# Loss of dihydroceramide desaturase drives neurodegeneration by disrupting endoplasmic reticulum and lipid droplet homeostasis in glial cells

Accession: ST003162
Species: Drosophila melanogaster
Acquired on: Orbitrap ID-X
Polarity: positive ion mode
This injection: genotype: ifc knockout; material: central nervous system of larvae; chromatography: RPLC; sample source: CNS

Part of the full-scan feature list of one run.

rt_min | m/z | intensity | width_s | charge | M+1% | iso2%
25.38 | 540.535 | 8.9e4 | 2 | - | - | -
25.38 | 732.547 | 8.6e4 | 2 | 1 | 44 | -
25.38 | 608.385 | 8.6e4 | 2 | - | - | -
25.38 | 1008.610 | 8.6e4 | 2 | 1 | 67 | -
25.38 | 524.322 | 8.5e4 | 2 | - | - | -
25.38 | 694.719 | 8.3e4 | 2 | 1 | 39 | -
25.38 | 816.641 | 8.2e4 | 2 | 1 | 54 | -
25.38 | 1056.725 | 8.2e4 | 2 | 1 | 49 | -
25.38 | 512.504 | 8.1e4 | 2 | - | - | -
25.38 | 716.552 | 7.9e4 | 2 | - | - | -
25.38 | 707.492 | 7.7e4 | 2 | - | - | -
25.38 | 772.615 | 7.6e4 | 2 | - | - | -
25.38 | 728.589 | 7.5e4 | 2 | - | - | -
25.38 | 515.367 | 7.4e4 | 3 | 2 | 53 | -
25.38 | 948.719 | 7.4e4 | 2 | 1 | 43 | -
25.38 | 1030.689 | 7.3e4 | 2 | 1 | 39 | -
25.38 | 537.380 | 7.3e4 | 2 | 2 | 59 | -
25.38 | 1128.682 | 7.3e4 | 2 | 1 | 71 | -
25.38 | 1156.698 | 7.2e4 | 2 | 1 | 63 | -
25.38 | 992.746 | 7.2e4 | 2 | 1 | 58 | -
25.38 | 1036.772 | 7.2e4 | 2 | 1 | 48 | -
25.38 | 371.228 | 7.1e4 | 2 | - | - | -
25.38 | 502.374 | 7.0e4 | 2 | - | - | -
25.38 | 593.598 | 6.9e4 | 2 | - | - | -
25.38 | 684.562 | 6.7e4 | 2 | - | - | -
25.38 | 587.367 | 6.7e4 | 2 | 2 | 79 | -
25.38 | 559.393 | 6.4e4 | 2 | 2 | 81 | -
25.38 | 1052.636 | 6.1e4 | 2 | 1 | 67 | -
25.38 | 688.421 | 6.1e4 | 2 | 1 | 52 | -
25.38 | 659.481 | 5.9e4 | 2 | 2 | 50 | -
25.38 | 565.353 | 5.8e4 | 2 | - | - | -
25.38 | 522.597 | 5.7e4 | 2 | - | - | -
25.38 | 609.380 | 5.7e4 | 2 | 2 | 77 | -
25.38 | 471.340 | 5.4e4 | 11 | 2 | 57 | -
25.38 | 423.332 | 5.2e4 | 2 | - | - | -
25.38 | 631.393 | 5.1e4 | 2 | 2 | 58 | -
25.38 | 1100.751 | 5.1e4 | 2 | - | - | -
25.38 | 790.589 | 5.1e4 | 2 | - | - | -
25.38 | 1172.709 | 5.1e4 | 2 | 1 | 73 | -
25.38 | 603.419 | 5.1e4 | 2 | - | - | -
